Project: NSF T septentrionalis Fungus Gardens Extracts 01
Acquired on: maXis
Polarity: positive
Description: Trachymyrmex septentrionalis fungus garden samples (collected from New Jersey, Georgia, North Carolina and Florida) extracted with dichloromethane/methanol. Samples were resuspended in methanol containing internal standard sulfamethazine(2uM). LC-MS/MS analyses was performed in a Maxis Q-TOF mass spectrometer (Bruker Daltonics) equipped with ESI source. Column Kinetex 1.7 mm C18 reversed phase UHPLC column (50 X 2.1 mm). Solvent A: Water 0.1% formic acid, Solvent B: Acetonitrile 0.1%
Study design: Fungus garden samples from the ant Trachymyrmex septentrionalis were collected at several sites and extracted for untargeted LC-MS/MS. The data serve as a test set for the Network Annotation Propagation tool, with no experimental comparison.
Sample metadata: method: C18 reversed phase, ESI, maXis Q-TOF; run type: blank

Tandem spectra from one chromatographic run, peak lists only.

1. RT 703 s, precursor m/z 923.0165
923.0128 = 1000
919.7222 = 92
579.1078 = 94
489.0413 = 111
445.1284 = 143
431.0807 = 133
430.0860 = 188
429.0833 = 336
415.0317 = 90
387.1374 = 103
373.0981 = 178
372.0941 = 157
371.1017 = 617
361.0287 = 91
356.0665 = 136
355.0702 = 895
299.0563 = 182
297.0883 = 194

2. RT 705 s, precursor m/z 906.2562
606.2764 = 193
520.2420 = 170
430.0890 = 276
429.0825 = 596
415.0416 = 222
370.1267 = 179
360.0280 = 167
359.0282 = 537
357.0680 = 215
356.0715 = 302
355.0712 = 1000
341.0213 = 289
299.0585 = 267
295.1109 = 163
281.0492 = 227
239.0927 = 691
225.0502 = 162
221.0907 = 175

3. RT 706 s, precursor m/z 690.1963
432.0862 = 282
363.0233 = 209
362.0285 = 482
361.0260 = 1000
360.0297 = 539
359.0296 = 454
357.0681 = 284
356.0677 = 203
355.0726 = 204
344.0170 = 215
343.0155 = 341
342.0194 = 243
301.0595 = 219
241.0925 = 213
240.0971 = 273
239.0939 = 264
227.0399 = 251
225.0419 = 401

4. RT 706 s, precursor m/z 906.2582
903.5565 = 316
725.0173 = 194
606.2759 = 269
520.2468 = 326
432.0878 = 206
429.0801 = 336
359.0283 = 625
355.2031 = 183
355.0702 = 1000
343.0190 = 208
341.0122 = 275
328.7143 = 222
299.0606 = 244
297.1339 = 179
239.0931 = 367
227.0367 = 196
225.0419 = 733
207.0361 = 194

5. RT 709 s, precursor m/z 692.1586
692.1492 = 408
690.1550 = 729
689.1612 = 1000
520.9647 = 182
434.0802 = 202
432.0908 = 240
362.0193 = 316
361.0255 = 396
359.0635 = 187
358.0667 = 199
357.0737 = 170
344.0206 = 244
287.0048 = 177
241.0910 = 218
228.0382 = 197
227.0406 = 568
226.0428 = 179
223.0849 = 217

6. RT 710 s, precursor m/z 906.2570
431.0862 = 159
430.0890 = 262
429.0866 = 567
416.0392 = 98
415.0358 = 234
359.0271 = 651
357.0690 = 162
356.0713 = 234
355.0681 = 1000
341.0167 = 158
300.0609 = 167
299.0603 = 485
285.0063 = 128
281.0473 = 127
239.0933 = 404
225.0449 = 312
222.0797 = 115
221.0831 = 110

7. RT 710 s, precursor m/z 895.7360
895.7427 = 1000
893.7991 = 113
893.7266 = 166
893.6279 = 186
891.6147 = 122
831.7545 = 107
639.4845 = 136
615.4941 = 270
466.3356 = 104
430.0862 = 106
371.0952 = 113
355.0730 = 270
313.1987 = 113
301.0602 = 116
300.0526 = 112
299.0641 = 125
283.0610 = 140
198.1098 = 169

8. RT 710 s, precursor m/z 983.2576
928.2477 = 217
923.7596 = 175
855.0026 = 149
685.0070 = 248
683.0037 = 274
445.1148 = 199
429.0883 = 426
371.0955 = 156
360.0257 = 170
359.0333 = 324
357.0601 = 156
355.0656 = 1000
324.9876 = 154
301.0478 = 154
300.0652 = 222
299.0589 = 168
297.0818 = 187
229.1254 = 152

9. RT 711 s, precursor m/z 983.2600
928.2548 = 147
927.2491 = 262
554.2725 = 146
433.0493 = 147
430.0955 = 223
429.0902 = 424
415.0432 = 213
372.0887 = 232
371.1132 = 199
361.0255 = 161
357.0656 = 237
356.0677 = 433
355.0681 = 1000
341.0175 = 232
300.0577 = 305
299.0675 = 458
281.0471 = 177
223.0646 = 254

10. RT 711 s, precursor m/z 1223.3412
503.1071 = 234
446.1187 = 238
445.1165 = 685
430.0877 = 505
429.0849 = 292
415.0393 = 288
373.0967 = 348
372.1010 = 519
371.1011 = 666
359.0272 = 445
358.0721 = 370
357.0677 = 309
356.0668 = 506
355.0699 = 1000
299.0598 = 499
297.0866 = 381
281.0541 = 231
223.0653 = 363

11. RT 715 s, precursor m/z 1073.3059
1018.2498 = 192
1017.2780 = 176
1017.2479 = 166
907.7663 = 226
529.2665 = 147
429.0914 = 379
372.1048 = 242
371.1035 = 329
360.0257 = 223
359.0226 = 348
357.0617 = 187
356.0720 = 555
355.0688 = 1000
341.0211 = 157
300.0607 = 250
299.0627 = 357
297.0890 = 159
223.0674 = 267

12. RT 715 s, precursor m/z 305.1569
305.1552 = 1000
303.1427 = 78
245.1591 = 106
221.1199 = 52
220.8675 = 142
215.8812 = 112
211.8976 = 119

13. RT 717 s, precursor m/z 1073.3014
907.7793 = 121
711.0991 = 138
505.1196 = 147
470.0252 = 182
446.1133 = 301
445.1358 = 268
432.0924 = 154
429.0865 = 745
400.9733 = 124
371.0988 = 346
359.0262 = 498
356.0715 = 406
355.0724 = 1000
341.0213 = 153
298.0797 = 272
285.0074 = 316
281.0535 = 275
225.0517 = 121

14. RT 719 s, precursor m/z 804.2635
802.1886 = 11
801.5833 = 10
721.4658 = 12
493.4086 = 11
386.1112 = 14
359.0276 = 14
355.0681 = 21
312.0975 = 17
311.0989 = 103
300.0623 = 15
299.0590 = 13
257.0949 = 11
240.0721 = 10
239.0755 = 68
238.0787 = 194
237.0786 = 1000
223.0678 = 52

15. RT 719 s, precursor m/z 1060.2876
503.0956 = 172
430.0876 = 466
429.0842 = 216
416.0331 = 169
373.0971 = 185
371.0981 = 317
361.0194 = 241
359.0250 = 358
357.0638 = 316
356.0779 = 728
355.0721 = 1000
301.0609 = 240
300.0549 = 198
299.0669 = 340
281.0571 = 173
239.0901 = 195
225.0406 = 200
221.0858 = 205

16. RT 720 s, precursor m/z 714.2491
355.0747 = 15
317.2065 = 20
313.0995 = 27
312.0976 = 23
311.0958 = 60
300.0683 = 21
299.0569 = 25
255.1024 = 14
253.0966 = 16
241.1022 = 14
241.0380 = 15
239.0825 = 106
238.0821 = 193
237.0794 = 1000
224.0594 = 28
223.0669 = 92
221.0819 = 21
207.0694 = 38

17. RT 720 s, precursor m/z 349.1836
349.1819 = 1000
293.1326 = 113
205.1168 = 168

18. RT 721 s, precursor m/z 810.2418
356.0642 = 24
355.0686 = 43
313.0928 = 81
312.0982 = 79
311.0999 = 75
243.1583 = 17
242.0716 = 35
241.0778 = 45
240.0782 = 200
239.0769 = 501
238.0800 = 522
237.0792 = 1000
227.0204 = 18
226.0801 = 24
226.0432 = 28
225.0601 = 111
224.0718 = 25
223.0680 = 65

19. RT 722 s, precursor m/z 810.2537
405.3073 = 18
357.0701 = 14
355.0702 = 21
345.9705 = 15
313.0984 = 65
311.1020 = 70
301.0591 = 14
300.0553 = 13
299.0627 = 21
241.0756 = 59
240.0777 = 112
239.0767 = 595
238.0797 = 362
237.0787 = 1000
226.0489 = 27
225.1089 = 15
225.0562 = 28
223.0680 = 45

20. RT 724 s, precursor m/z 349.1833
349.1832 = 1000
203.8673 = 47

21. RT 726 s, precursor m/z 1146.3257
1142.7026 = 115
834.0411 = 116
796.0398 = 114
445.1412 = 180
431.0836 = 179
430.0805 = 160
429.0865 = 542
415.0354 = 175
373.0948 = 317
371.0992 = 1000
361.0210 = 155
359.0298 = 262
356.0748 = 218
355.0681 = 659
302.0599 = 125
299.0683 = 400
223.0623 = 112
175.0330 = 116

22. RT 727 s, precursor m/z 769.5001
769.5023 = 295
659.9453 = 117
597.4976 = 122
577.5096 = 191
576.5021 = 253
530.6803 = 152
504.6790 = 93
451.7741 = 117
439.9502 = 111
408.8441 = 93
374.8846 = 133
360.9496 = 92
300.9250 = 87
299.0032 = 110
266.9866 = 89
243.9340 = 120
234.2253 = 140
195.0040 = 1000

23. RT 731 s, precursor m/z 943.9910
943.9947 = 642
926.6588 = 120
769.9566 = 108
684.6643 = 114
684.6221 = 99
683.6378 = 615
682.6351 = 1000
667.1331 = 117
665.6166 = 106
664.6199 = 191
646.6207 = 115
563.4977 = 109
518.6141 = 118
466.6823 = 109
372.0632 = 100
284.3074 = 120
282.2747 = 265
186.0721 = 123

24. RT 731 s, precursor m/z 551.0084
545.9509 = 620
541.1690 = 632
536.9948 = 1000
528.9833 = 497
528.9000 = 699
511.4887 = 681
500.4632 = 479
498.4872 = 503
480.9857 = 497
474.9537 = 706
470.9802 = 485
441.4607 = 534
433.9480 = 528
406.9905 = 644
398.9624 = 638
382.9403 = 558
229.9694 = 595
225.0430 = 528

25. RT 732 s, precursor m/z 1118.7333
919.4202 = 135
897.2690 = 100
865.2198 = 97
853.5134 = 79
833.9438 = 88
813.4754 = 78
803.1629 = 83
714.6767 = 78
697.6539 = 412
696.6459 = 1000
694.6246 = 115
686.5957 = 79
667.6802 = 85
576.1421 = 82
566.2115 = 101
545.4435 = 84
537.4647 = 82
445.8702 = 76

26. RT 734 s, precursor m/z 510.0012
498.4925 = 526
480.4801 = 538
453.9476 = 468
442.4867 = 713
431.3427 = 526
424.4753 = 1000
421.6800 = 479
420.9401 = 497
398.2420 = 474
386.9829 = 614
369.9803 = 631
349.3586 = 591
310.8130 = 538
299.7487 = 678
263.9162 = 485
250.9408 = 831
248.8350 = 491
204.8875 = 684

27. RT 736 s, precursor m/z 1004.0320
946.0083 = 289
945.0020 = 1000
944.5223 = 420
943.9950 = 843
922.0463 = 387
914.3708 = 220
896.7574 = 220
881.9677 = 312
878.1310 = 380
827.8045 = 315
728.6995 = 275
613.7123 = 246
395.2255 = 236
246.9513 = 357
234.9629 = 259
232.8897 = 302
231.8976 = 216
214.0871 = 436

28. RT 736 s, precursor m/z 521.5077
489.4905 = 462
460.4824 = 486
451.4810 = 806
442.4848 = 613
433.9808 = 498
433.9300 = 403
430.0893 = 534
424.9680 = 379
424.4776 = 941
423.3562 = 395
410.2672 = 395
399.1341 = 549
395.4850 = 787
386.4765 = 1000
331.0433 = 379
321.9698 = 391
312.9663 = 530
214.9220 = 668

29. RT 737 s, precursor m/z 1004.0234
944.9909 = 225
944.3252 = 151
943.9869 = 1000
932.1835 = 234
903.9173 = 140
898.2922 = 191
816.8019 = 211
813.6754 = 145
801.3177 = 183
749.5889 = 211
705.6850 = 158
628.3423 = 138
503.1760 = 149
501.2346 = 145
452.8733 = 176
281.9752 = 163
266.9055 = 143
264.9169 = 178

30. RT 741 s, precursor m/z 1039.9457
1039.9369 = 941
1022.9584 = 186
1021.9370 = 1000
1019.8480 = 125
1013.9642 = 145
1011.9083 = 158
995.9923 = 220
995.9401 = 395
994.0328 = 152
977.9511 = 515
922.0105 = 194
818.5434 = 126
789.9866 = 185
586.3077 = 143
320.9200 = 139
302.8095 = 151
264.8738 = 227
178.0274 = 130

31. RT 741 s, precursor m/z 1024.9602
1013.9546 = 106
1011.9213 = 194
1004.9464 = 120
1003.9266 = 567
1002.9507 = 138
1001.9410 = 1000
985.9376 = 421
983.9307 = 613
922.0156 = 114
894.9192 = 104
822.0236 = 114
799.6673 = 125
797.9140 = 106
794.6753 = 128
718.5936 = 149
667.0353 = 128
516.7912 = 138
248.8976 = 145

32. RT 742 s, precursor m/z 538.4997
504.0762 = 759
476.6970 = 932
462.9772 = 902
453.9583 = 910
443.6886 = 887
435.1970 = 774
424.4676 = 857
422.4231 = 1000
420.7316 = 722
413.0647 = 752
398.8106 = 752
358.0156 = 850
352.8522 = 744
301.0607 = 707
276.0380 = 857
243.0315 = 774
227.9697 = 737
226.9417 = 865

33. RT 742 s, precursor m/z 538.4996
526.6019 = 606
493.1135 = 755
481.7690 = 536
477.7094 = 574
460.3286 = 587
442.4775 = 619
434.9633 = 845
415.0338 = 1000
412.2507 = 542
408.2305 = 632
402.2228 = 677
395.7316 = 729
376.7490 = 568
368.9636 = 632
362.3023 = 555
355.7604 = 594
289.0526 = 761
249.0260 = 742

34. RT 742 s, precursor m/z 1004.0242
1001.9372 = 82
980.9955 = 81
946.0027 = 72
945.0012 = 266
943.9931 = 1000
922.0139 = 307
864.7334 = 79
792.5679 = 67
768.1943 = 71
743.0213 = 105
736.5739 = 78
522.9474 = 69
470.7360 = 65
470.3013 = 73
425.1991 = 91
379.8080 = 65
296.8608 = 95
218.8708 = 85

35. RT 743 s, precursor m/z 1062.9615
1057.9354 = 222
1041.9580 = 265
1041.0354 = 208
1040.9515 = 483
1039.9379 = 1000
1023.9886 = 170
1022.9414 = 206
1022.0256 = 196
1021.9351 = 752
995.9561 = 571
977.9382 = 365
975.9622 = 170
922.0070 = 425
915.9269 = 224
697.0712 = 204
637.8324 = 261
227.9249 = 162
191.8707 = 182

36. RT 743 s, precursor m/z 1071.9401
1070.0066 = 147
1050.9426 = 223
1048.9237 = 168
1047.9320 = 329
1031.9207 = 380
1029.9221 = 1000
1014.9148 = 251
1013.9170 = 144
1012.9078 = 207
1012.1342 = 145
1011.9058 = 856
971.3218 = 139
922.0307 = 179
724.3597 = 209
542.8129 = 126
467.9178 = 135
358.0909 = 139
230.8942 = 185

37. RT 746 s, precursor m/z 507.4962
498.5081 = 335
481.1634 = 320
453.9787 = 254
446.2902 = 266
437.7661 = 290
424.4798 = 378
410.3437 = 254
400.2544 = 278
395.4826 = 1000
386.4689 = 263
382.8193 = 248
377.8746 = 302
331.9450 = 227
321.9284 = 254
301.9601 = 305
281.0231 = 287
191.0138 = 251
175.9406 = 405

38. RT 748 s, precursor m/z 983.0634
943.9816 = 158
923.0331 = 196
922.0107 = 1000
907.7562 = 163
905.9879 = 108
902.1044 = 110
833.7211 = 105
815.6033 = 186
801.5453 = 110
790.0001 = 258
713.6525 = 105
690.1395 = 120
675.6455 = 123
554.9252 = 116
522.0063 = 146
505.2897 = 115
503.1006 = 120
436.7220 = 96

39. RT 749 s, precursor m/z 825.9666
825.9631 = 1000
823.0214 = 136
822.0150 = 185
789.9669 = 86
720.6454 = 93
698.1317 = 104
694.4731 = 95
689.0963 = 114
683.7800 = 106
670.3026 = 81
668.7487 = 107
664.5750 = 118
624.8716 = 97
562.1520 = 109
536.9390 = 95
510.8267 = 91
490.8542 = 139
401.7684 = 84

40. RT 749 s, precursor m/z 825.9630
825.9607 = 1000
822.0134 = 224
759.6053 = 261
714.5598 = 130
694.9915 = 118
686.4726 = 163
673.7662 = 179
661.3625 = 143
659.6757 = 283
656.2638 = 118
654.6276 = 193
599.6318 = 139
557.3902 = 175
529.7475 = 161
513.6784 = 122
463.8368 = 124
355.3454 = 283
325.2009 = 171

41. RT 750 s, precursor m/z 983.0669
945.0100 = 118
943.9871 = 132
923.0269 = 354
922.0074 = 1000
903.8798 = 122
897.9209 = 171
853.6293 = 126
827.8447 = 120
803.9728 = 104
802.8630 = 199
793.5114 = 108
783.9077 = 165
770.5754 = 126
684.6324 = 108
663.7151 = 114
644.6823 = 144
300.0606 = 116
267.0135 = 116

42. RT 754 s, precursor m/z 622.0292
622.0269 = 1000
564.7163 = 107
496.0012 = 108
478.0095 = 145
477.9774 = 197
477.0019 = 108
476.9235 = 111
463.0511 = 111
447.4365 = 126
446.2440 = 124
426.8683 = 118
416.9938 = 121
415.9626 = 137
389.8956 = 181
382.8598 = 107
348.7925 = 139
312.9242 = 116
289.9448 = 141

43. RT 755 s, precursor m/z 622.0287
622.0281 = 1000
619.6192 = 83
592.8415 = 166
568.0845 = 141
565.4259 = 237
553.6121 = 68
540.0344 = 176
483.0038 = 257
475.9988 = 108
399.7418 = 137
394.8727 = 158
391.2455 = 216
380.9645 = 98
377.9906 = 116
373.0565 = 170
358.9001 = 149
351.9629 = 133
289.9450 = 112

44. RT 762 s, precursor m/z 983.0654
951.7345 = 94
950.4874 = 187
943.9749 = 347
923.0142 = 362
922.0159 = 1000
853.7889 = 130
848.4844 = 111
845.8234 = 94
804.6894 = 95
779.8729 = 113
750.3385 = 112
748.2709 = 119
665.5648 = 97
531.0398 = 147
430.8560 = 107
416.8367 = 107
412.3600 = 141
233.1261 = 109

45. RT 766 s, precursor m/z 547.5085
523.0751 = 333
510.4952 = 1000
500.9792 = 526
498.4890 = 465
452.6653 = 430
441.5013 = 693
433.9276 = 333
431.4416 = 658
424.9122 = 579
415.7842 = 623
400.9619 = 474
388.8777 = 386
386.0191 = 684
375.9922 = 938
339.0833 = 588
330.1548 = 930
248.8953 = 754
246.8767 = 491

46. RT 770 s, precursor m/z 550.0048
516.8198 = 293
501.9449 = 414
492.8741 = 376
464.4983 = 1000
455.9744 = 395
454.8835 = 344
442.4859 = 675
441.4924 = 637
438.3690 = 567
434.8574 = 439
423.4591 = 388
416.7862 = 293
400.3265 = 580
377.9774 = 732
356.0394 = 446
354.2045 = 382
332.8956 = 344
225.1260 = 554

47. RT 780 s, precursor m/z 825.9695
825.9752 = 1000
824.0443 = 80
822.0369 = 179
784.9066 = 67
735.8316 = 70
721.7357 = 87
712.8547 = 121
697.4669 = 133
692.7696 = 86
690.0068 = 83
676.9404 = 90
658.0688 = 71
568.9213 = 107
567.7328 = 76
566.8646 = 96
555.7584 = 77
547.9745 = 67
516.8567 = 55

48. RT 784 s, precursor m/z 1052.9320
1047.9285 = 161
1039.9364 = 106
1032.8903 = 86
1031.9390 = 115
1029.9272 = 130
1011.9091 = 335
1005.9664 = 178
944.0257 = 77
922.1102 = 90
922.0097 = 1000
901.7983 = 76
897.9445 = 103
881.9782 = 84
846.5704 = 102
841.6424 = 77
594.5680 = 112
491.7842 = 79
477.5555 = 106

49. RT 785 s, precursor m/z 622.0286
622.0261 = 1000
558.0349 = 104
540.0134 = 191
477.9777 = 91
476.0200 = 155
475.8737 = 90
458.7795 = 82
454.7414 = 79
452.8938 = 90
434.9197 = 95
432.9397 = 79
409.3149 = 133
405.8008 = 82
382.7806 = 141
349.8778 = 77
330.9970 = 128
290.9408 = 132
245.9382 = 86

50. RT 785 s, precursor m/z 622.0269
622.0286 = 1000
561.1814 = 83
541.0307 = 109
540.0450 = 39
498.3599 = 93
477.9856 = 186
475.9794 = 57
463.8232 = 36
457.9760 = 58
413.9748 = 71
413.9312 = 50
400.7838 = 45
386.8719 = 59
371.8994 = 57
333.9428 = 36
221.0983 = 61
190.9867 = 77
133.1192 = 36

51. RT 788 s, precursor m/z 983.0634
980.0107 = 73
945.0165 = 103
943.9919 = 293
924.0270 = 134
923.0119 = 91
922.0062 = 1000
829.1864 = 60
814.6829 = 72
796.7881 = 67
728.8074 = 78
724.6078 = 68
690.6735 = 85
677.9553 = 84
651.6870 = 84
649.6971 = 55
589.7277 = 131
585.7843 = 89
401.0069 = 58

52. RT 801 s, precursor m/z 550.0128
523.9831 = 970
507.4957 = 920
495.0049 = 390
491.2902 = 900
453.9652 = 600
444.9424 = 330
411.9517 = 680
409.0477 = 1000
401.9213 = 980
392.0038 = 470
378.3764 = 340
285.7988 = 640

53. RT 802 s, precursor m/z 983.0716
968.4579 = 96
944.9925 = 157
943.9828 = 252
923.0102 = 210
922.0063 = 1000
839.9255 = 111
767.9139 = 87
754.1356 = 104
733.3596 = 120
636.7714 = 107
596.8361 = 101
535.7160 = 80
453.0108 = 88
366.8325 = 191
362.8887 = 101
355.0658 = 112
289.1468 = 173
270.0931 = 154

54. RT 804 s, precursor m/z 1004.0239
1000.8497 = 52
946.0259 = 64
945.0001 = 274
943.9915 = 1000
937.7559 = 77
899.7703 = 78
838.9509 = 37
820.6458 = 68
818.9117 = 57
811.1693 = 80
798.6986 = 56
795.9870 = 67
744.7652 = 38
737.7731 = 52
725.6988 = 46
702.5697 = 36
611.3595 = 39
418.7578 = 73

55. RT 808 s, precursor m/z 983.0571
945.0263 = 129
944.0302 = 186
924.0148 = 213
923.0874 = 110
923.0218 = 152
922.0215 = 1000
823.9637 = 100
818.7831 = 81
776.5767 = 83
751.8722 = 129
750.7183 = 91
725.7947 = 98
722.8270 = 117
713.7278 = 167
503.1294 = 173
469.0736 = 130
429.0294 = 173
340.9420 = 105

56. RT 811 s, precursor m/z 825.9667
825.9656 = 1000
823.0117 = 47
822.0208 = 74
704.0307 = 45
696.9415 = 46
695.0900 = 57
689.2328 = 109
686.7238 = 67
659.1526 = 73
617.7855 = 85
600.8311 = 49
583.9303 = 61
554.7794 = 51
554.6990 = 59
512.9543 = 75
501.8882 = 86
397.7235 = 69
299.0516 = 123

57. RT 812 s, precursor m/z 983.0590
943.9930 = 184
924.0329 = 84
923.0151 = 201
922.0899 = 71
922.0028 = 1000
883.0288 = 99
777.8057 = 77
769.5499 = 69
696.7365 = 104
687.7957 = 129
673.6283 = 106
626.6738 = 68
568.9249 = 97
534.5872 = 107
524.8726 = 66
432.9372 = 78
428.3469 = 96
397.8908 = 101

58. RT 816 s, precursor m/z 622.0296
622.0261 = 1000
571.4740 = 82
558.0105 = 156
540.0125 = 156
495.9886 = 136
484.7999 = 115
465.1519 = 138
448.8971 = 143
447.3014 = 149
437.8777 = 86
435.9199 = 206
416.9798 = 145
416.8455 = 93
414.7976 = 134
360.9606 = 127
311.0580 = 90
310.9792 = 117
287.9469 = 95

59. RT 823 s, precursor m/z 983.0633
951.9542 = 73
943.9824 = 185
923.0159 = 132
922.0164 = 1000
912.6755 = 79
905.4739 = 67
844.6469 = 59
809.0388 = 75
808.0503 = 71
772.0807 = 66
732.6528 = 65
693.8583 = 60
677.9645 = 64
540.7452 = 66
395.3907 = 79
393.2990 = 106
355.0741 = 71
318.0849 = 71

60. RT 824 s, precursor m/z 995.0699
944.9949 = 89
923.0039 = 375
922.0175 = 1000
842.8019 = 94
810.8275 = 74
809.1780 = 98
788.6774 = 92
788.6133 = 136
759.2859 = 121
637.1536 = 106
636.9268 = 94
608.3021 = 111
604.7767 = 72
527.8901 = 111
480.4873 = 104
441.3349 = 162
367.0048 = 168
325.1180 = 123
